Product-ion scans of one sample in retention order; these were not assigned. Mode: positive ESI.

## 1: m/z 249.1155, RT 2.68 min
> 20 %	249.113
≤ 20 %	133.971 / 135.115 / 140.979 / 156.077 / 159.076 / 161.096 / 172.060 / 173.057 / 175.055 / 183.078 / 187.071 / 189.040 / 189.093 / 190.096 / 191.067 / 193.085 / 198.076 / 203.066 / 203.134 / 207.056 / 209.083 / 219.110 / 221.059 / 227.103 / 231.071 / 232.098 / 232.167 / 233.066 / 233.275

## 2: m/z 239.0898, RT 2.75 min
> 20 %	239.089
≤ 20 %	109.096 / 111.117 / 120.082 / 137.135 / 163.081 / 192.103 / 215.137 / 220.102 / 223.210

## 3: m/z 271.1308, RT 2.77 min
> 20 %	101.060 / 119.049 / 131.103 / 163.150 / 179.141 / 183.068 / 189.042 / 190.048 / 191.144 / 197.077 / 207.062 / 211.209 / 223.055 / 225.077 / 227.110 / 229.213 / 230.224 / 233.072 / 235.101 / 247.230 / 249.117 / 251.247 / 253.148
≤ 20 %	165.081 / 207.208 / 237.027 / 249.062 / 250.859 / 252.103 / 255.071

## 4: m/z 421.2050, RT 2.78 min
> 20 %	86.095 / 163.076 / 216.077 / 225.102 / 242.167 / 269.080 / 311.192 / 329.131 / 330.118 / 359.172 / 401.211 / 421.205
≤ 20 %	169.135 / 171.137 / 217.086 / 236.083 / 251.134 / 255.136 / 287.144 / 290.160 / 295.085 / 296.125 / 303.049 / 305.364 / 355.147

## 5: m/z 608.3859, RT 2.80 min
> 20 %	133.086 / 591.361 / 608.391
≤ 20 %	89.055 / 175.093 / 177.117 / 213.120 / 217.965 / 221.131 / 228.137 / 251.095 / 255.057 / 255.098 / 271.006 / 279.149 / 283.183 / 292.134 / 303.048 / 329.073 / 337.112 / 351.157 / 367.211 / 369.159 / 415.254 / 419.150 / 422.225 / 431.153 / 499.299 / 501.073 / 503.307 / 529.347 / 548.337 / 551.307 / 592.359 / 605.247 / 606.299

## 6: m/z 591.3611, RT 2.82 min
> 20 %	89.059 / 133.087 / 177.113 / 181.050 / 265.163 / 353.220 / 591.364
≤ 20 %	143.070 / 176.116 / 182.054 / 195.117 / 204.094 / 219.127 / 221.131 / 223.131 / 281.059 / 285.194 / 303.090 / 307.143 / 311.198 / 311.230 / 327.065 / 337.112 / 357.164 / 371.231 / 372.233 / 392.180 / 397.233 / 415.243 / 419.173 / 440.961 / 441.770 / 470.149 / 484.273 / 573.306 / 589.288

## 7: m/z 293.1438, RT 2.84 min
> 20 %	251.085 / 271.126 / 293.141
≤ 20 %	125.058 / 133.088 / 139.050 / 159.081 / 160.059 / 177.113 / 181.066 / 189.048 / 191.071 / 202.102 / 207.059 / 215.052 / 223.107 / 226.098 / 227.099 / 232.153 / 244.997 / 257.125 / 272.180 / 274.165 / 277.099 / 278.102 / 285.160 / 287.060 / 289.184

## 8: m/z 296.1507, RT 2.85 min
> 20 %	89.059 / 99.111 / 113.058 / 121.038 / 124.081 / 133.085 / 135.047 / 155.096 / 177.109 / 181.085 / 193.053 / 195.079 / 211.047 / 219.120 / 221.145 / 231.013 / 238.234 / 248.174 / 251.233 / 255.231 / 263.233 / 264.118 / 277.171 / 279.158 / 279.233 / 280.140 / 293.119 / 294.163 / 296.150
≤ 20 %	283.174

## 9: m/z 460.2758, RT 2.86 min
> 20 %	415.246 / 443.249 / 460.276
≤ 20 %	129.102 / 133.088 / 177.107 / 181.055 / 187.092 / 190.088 / 191.070 / 197.056 / 235.139 / 241.101 / 247.056 / 251.197 / 265.169 / 294.167 / 309.200 / 311.025 / 327.223 / 339.125 / 357.192 / 372.243 / 372.458 / 411.132 / 413.013 / 426.191 / 426.244 / 430.242 / 437.201 / 437.240 / 440.227 / 441.270 / 444.269 / 449.515 / 456.282

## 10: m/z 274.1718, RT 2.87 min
> 20 %	89.060 / 107.070 / 133.086 / 158.112 / 178.121 / 210.958 / 213.080 / 221.057 / 226.118 / 227.110 / 233.978 / 251.999 / 257.251 / 258.210 / 265.151

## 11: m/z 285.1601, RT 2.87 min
> 20 %	89.058 / 137.098 / 152.077 / 164.112 / 166.098 / 167.080 / 198.991 / 225.224 / 231.158 / 239.044 / 240.238 / 243.235 / 244.093 / 247.239 / 261.243 / 265.252 / 266.098 / 266.264 / 267.261 / 269.131
≤ 20 %	136.080 / 283.150

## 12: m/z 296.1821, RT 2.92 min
> 20 %	89.062 / 131.070 / 133.086 / 177.116 / 212.081 / 221.136 / 255.224 / 257.239 / 283.173
≤ 20 %	97.065 / 135.090 / 139.048 / 145.065 / 151.007 / 159.113 / 163.081 / 168.106 / 175.095 / 179.082 / 187.094 / 203.124 / 213.004 / 215.141 / 219.211 / 222.142 / 237.113 / 237.157 / 243.135 / 245.134 / 251.103 / 251.125 / 254.015 / 259.116 / 277.112 / 278.113

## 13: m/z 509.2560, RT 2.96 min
> 20 %	267.157 / 509.257
≤ 20 %	111.084 / 130.070 / 141.087 / 147.079 / 167.078 / 181.045 / 185.089 / 209.100 / 219.100 / 231.101 / 234.033 / 234.054 / 249.156 / 260.978 / 265.136 / 267.095 / 267.271 / 277.102 / 279.160 / 285.136 / 297.111 / 317.147 / 329.099 / 337.101 / 343.110 / 343.192 / 344.098 / 386.026 / 404.965 / 412.190 / 438.992 / 451.175 / 463.253 / 500.275

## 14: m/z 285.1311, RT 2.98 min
> 20 %	285.132
≤ 20 %	87.048 / 99.046 / 143.073 / 165.135 / 179.113 / 185.078 / 185.129 / 192.015 / 195.183 / 199.162 / 201.123 / 223.131 / 225.121 / 243.237 / 245.975 / 251.138 / 261.238 / 269.136 / 269.974 / 283.112 / 283.159

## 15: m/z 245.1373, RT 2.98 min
> 20 %	125.099 / 189.114 / 227.126 / 228.134
≤ 20 %	97.099 / 103.074 / 183.994 / 191.973 / 210.122 / 228.156 / 241.068

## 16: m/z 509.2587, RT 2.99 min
> 20 %	267.155 / 509.253
≤ 20 %	110.103 / 167.075 / 173.095 / 181.046 / 220.018 / 226.123 / 248.054 / 249.045 / 252.165 / 263.132 / 268.159 / 285.124 / 286.137 / 295.159 / 297.110 / 301.163 / 309.139 / 319.103 / 333.206 / 377.172 / 391.146 / 412.171 / 441.041 / 451.955 / 470.271 / 471.312 / 481.140 / 506.267 / 507.237 / 507.289

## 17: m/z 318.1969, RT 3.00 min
> 20 %	89.059 / 133.087 / 177.113
≤ 20 %	87.049 / 91.075 / 95.085 / 101.057 / 102.069 / 124.081 / 131.072 / 134.089 / 150.068 / 151.099 / 155.102 / 165.068 / 168.107 / 174.111 / 178.112 / 199.125 / 203.128 / 219.216 / 221.137 / 222.126 / 222.142 / 239.154 / 241.092 / 266.162 / 275.128 / 277.216 / 283.174 / 295.085 / 318.198

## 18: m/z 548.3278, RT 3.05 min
> 20 %	133.087 / 548.329
≤ 20 %	79.054 / 124.997 / 134.087 / 159.084 / 162.065 / 166.054 / 177.120 / 178.112 / 194.081 / 197.084 / 200.181 / 205.103 / 221.141 / 223.093 / 249.142 / 250.919 / 279.171 / 295.092 / 298.991 / 309.200 / 311.185 / 321.920 / 337.127 / 353.269 / 389.156 / 395.129 / 415.249 / 457.085 / 483.305 / 531.305 / 532.292 / 545.190 / 545.364 / 546.313

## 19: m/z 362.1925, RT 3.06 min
> 20 %	89.059 / 133.086 / 163.078 / 177.111 / 233.070 / 321.126 / 351.706 / 362.189
≤ 20 %	87.058 / 116.076 / 120.970 / 131.069 / 134.091 / 138.053 / 149.072 / 167.065 / 181.039 / 182.052 / 199.094 / 221.142 / 227.172 / 277.213 / 279.145 / 291.200 / 300.131 / 309.193 / 316.195 / 325.194 / 327.194 / 351.192 / 352.197 / 355.233 / 359.692 / 360.182

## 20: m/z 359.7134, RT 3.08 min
> 20 %	86.094 / 89.059 / 125.020 / 131.068 / 133.083 / 166.094 / 173.076 / 175.069 / 177.111 / 179.138 / 199.124 / 199.182 / 221.143 / 227.179 / 233.132 / 283.191 / 315.159 / 347.183 / 351.204 / 358.167
≤ 20 %	134.087 / 187.025 / 200.200 / 207.050 / 209.047 / 213.103 / 228.176 / 233.063 / 299.188 / 325.198 / 327.193

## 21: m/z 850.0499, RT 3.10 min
> 20 %	808.000 / 850.040
≤ 20 %	195.094 / 215.034 / 236.105 / 245.929 / 248.927 / 270.922 / 295.934 / 298.916 / 335.116 / 348.975 / 349.107 / 359.942 / 375.973 / 388.991 / 393.238 / 420.965 / 431.936 / 439.998 / 446.198 / 447.108 / 451.207 / 451.941 / 471.978 / 523.961 / 543.962 / 563.962 / 565.192 / 575.382 / 655.978 / 675.985 / 790.016 / 808.998 / 809.020 / 809.996

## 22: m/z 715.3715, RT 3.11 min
> 20 %	715.374
≤ 20 %	96.088 / 113.057 / 139.078 / 143.074 / 226.067 / 230.081 / 238.994 / 241.078 / 265.146 / 271.093 / 271.178 / 307.156 / 322.136 / 325.183 / 337.103 / 339.216 / 342.212 / 363.228 / 369.120 / 380.224 / 396.200 / 424.268 / 448.286 / 460.031 / 526.235 / 533.214 / 541.306 / 545.080 / 561.253 / 603.368 / 612.225 / 657.385 / 658.372 / 658.427 / 701.414

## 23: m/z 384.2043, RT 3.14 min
> 20 %	89.060 / 133.087 / 177.109 / 267.111 / 384.207
≤ 20 %	119.091 / 171.103 / 178.114 / 189.091 / 211.089 / 219.098 / 230.055 / 231.122 / 237.047 / 237.106 / 258.082 / 258.119 / 264.122 / 269.065 / 273.184 / 288.017 / 290.157 / 303.185 / 307.157 / 313.064 / 328.226 / 333.162 / 336.258 / 343.179 / 364.213 / 365.187 / 365.237 / 373.211 / 378.090 / 378.202 / 382.240

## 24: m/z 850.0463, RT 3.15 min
> 20 %	808.002 / 850.055
≤ 20 %	134.073 / 173.099 / 189.006 / 193.122 / 195.096 / 226.996 / 227.926 / 237.143 / 239.136 / 248.908 / 271.924 / 279.176 / 299.930 / 313.180 / 319.932 / 337.086 / 339.942 / 359.140 / 376.055 / 385.060 / 451.944 / 452.939 / 531.321 / 543.960 / 548.987 / 563.968 / 635.974 / 675.976 / 676.013 / 676.969 / 809.013 / 810.006 / 837.270 / 847.444

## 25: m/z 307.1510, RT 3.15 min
> 20 %	99.046 / 125.064 / 162.076 / 167.104 / 174.128 / 186.134 / 217.104 / 261.996 / 273.120 / 289.172 / 291.133 / 301.175 / 303.183 / 305.221
≤ 20 %	155.102 / 201.111 / 224.855 / 248.885 / 273.091 / 305.134

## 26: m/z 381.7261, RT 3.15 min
> 20 %	89.061 / 125.099 / 131.069 / 133.090 / 139.050 / 163.041 / 175.102 / 199.068 / 199.093 / 235.116 / 283.169 / 304.135 / 332.218 / 344.216 / 360.250 / 371.225 / 380.208
≤ 20 %	134.087 / 173.995 / 191.062 / 231.050 / 231.083 / 241.150 / 245.235 / 250.155 / 261.117 / 274.181 / 309.184 / 311.188 / 366.282 / 379.194

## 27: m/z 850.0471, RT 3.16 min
> 20 %	675.982 / 808.003 / 809.008 / 850.049
≤ 20 %	91.060 / 161.059 / 197.125 / 199.115 / 227.928 / 228.912 / 245.141 / 247.933 / 248.926 / 250.914 / 268.156 / 299.927 / 317.171 / 325.181 / 339.006 / 348.972 / 364.335 / 377.214 / 384.176 / 411.937 / 418.152 / 427.029 / 431.948 / 495.958 / 543.973 / 563.957 / 593.035 / 635.958 / 655.966 / 677.003 / 732.341 / 789.414

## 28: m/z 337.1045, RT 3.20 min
> 20 %	191.118 / 295.166 / 335.183 / 337.106
≤ 20 %	151.071 / 201.034 / 221.087 / 277.142 / 294.209 / 303.156 / 303.192 / 315.152 / 321.150 / 321.240 / 329.205

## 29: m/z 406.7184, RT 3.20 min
> 20 %	89.062 / 95.052 / 128.043 / 133.082 / 135.095 / 155.098 / 163.078 / 170.150 / 177.108 / 178.115 / 183.116 / 194.139 / 207.098 / 235.092 / 254.097 / 261.125 / 264.122 / 283.162 / 284.174 / 301.126 / 303.136 / 309.057 / 311.119 / 327.136 / 333.200 / 335.209 / 342.168 / 347.183 / 348.182 / 348.990 / 369.126 / 387.200 / 397.192 / 404.230 / 405.166 / 406.714

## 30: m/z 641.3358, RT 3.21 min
> 20 %	641.341
≤ 20 %	91.055 / 119.093 / 123.048 / 129.066 / 137.093 / 141.094 / 167.109 / 173.137 / 177.091 / 186.083 / 205.101 / 227.928 / 236.118 / 267.145 / 270.165 / 272.186 / 273.149 / 279.121 / 283.166 / 297.148 / 308.170 / 309.192 / 326.280 / 331.194 / 337.149 / 343.112 / 408.084 / 409.145 / 433.161 / 443.113 / 501.205 / 542.688 / 561.310 / 565.090 / 639.300

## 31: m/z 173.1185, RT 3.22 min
> 20 %	173.119
≤ 20 %	99.079 / 109.103 / 117.055 / 117.091 / 150.004 / 155.073 / 155.107

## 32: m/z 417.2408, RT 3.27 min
> 20 %	103.043 / 121.089 / 132.084 / 133.090 / 142.085 / 185.081 / 233.078 / 234.086 / 239.140 / 283.173 / 407.206
≤ 20 %	89.057 / 123.082 / 149.024 / 175.072 / 176.079 / 177.111 / 185.162 / 205.135 / 210.128 / 217.105 / 219.076 / 227.164 / 237.052 / 243.145 / 246.191 / 261.075 / 262.124 / 289.140 / 290.157 / 296.074 / 314.062 / 327.252 / 387.150 / 393.090 / 401.249

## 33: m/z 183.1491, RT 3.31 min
> 20 %	112.084 / 125.062 / 141.927 / 143.091 / 156.137 / 159.969 / 165.131 / 183.151
≤ 20 %	125.100 / 157.134 / 160.978

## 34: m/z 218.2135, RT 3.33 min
> 20 %	218.211
≤ 20 %	88.076 / 136.075 / 143.086 / 149.131 / 181.119 / 200.197

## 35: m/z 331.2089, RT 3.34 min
> 20 %	149.063 / 331.208
≤ 20 %	109.066 / 140.069 / 167.068 / 174.994 / 215.126 / 229.041 / 232.136 / 251.127 / 254.129 / 255.099 / 293.214 / 296.293 / 315.169

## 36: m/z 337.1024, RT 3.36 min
> 20 %	125.055 / 135.082 / 177.104 / 230.148 / 247.112 / 280.051 / 284.107 / 303.176 / 311.177 / 313.142 / 333.156 / 335.181

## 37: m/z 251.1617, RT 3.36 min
> 20 %	251.161
≤ 20 %	97.065 / 191.143 / 233.150 / 234.154

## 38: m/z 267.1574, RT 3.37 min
> 20 %	97.063 / 221.158 / 267.155
≤ 20 %	123.126 / 136.087 / 171.142 / 185.156 / 209.078 / 223.027 / 249.166 / 252.288

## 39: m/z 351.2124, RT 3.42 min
> 20 %	351.214
≤ 20 %	99.043 / 122.085 / 139.058 / 146.119 / 159.071 / 161.060 / 166.098 / 169.099 / 181.126 / 191.116 / 229.088 / 235.099 / 236.099 / 241.076 / 251.121 / 273.169 / 275.161 / 277.105 / 278.102 / 293.137 / 300.094 / 303.106 / 303.186 / 308.145 / 327.157 / 328.090 / 349.169

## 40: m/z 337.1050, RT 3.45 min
> 20 %	337.100
≤ 20 %	160.989 / 177.111 / 189.132 / 237.141 / 317.220 / 321.177 / 322.124 / 329.194 / 335.188

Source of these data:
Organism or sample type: Homo sapiens
Acquired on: maXis
Preparation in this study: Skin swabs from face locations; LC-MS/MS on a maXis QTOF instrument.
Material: facial skin swab
Treatment: Colgate facial cleanser
Time: day 14, 88 hours after use
Title: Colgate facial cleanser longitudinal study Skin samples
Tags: Facial cleanser, skin, temporal
MassIVE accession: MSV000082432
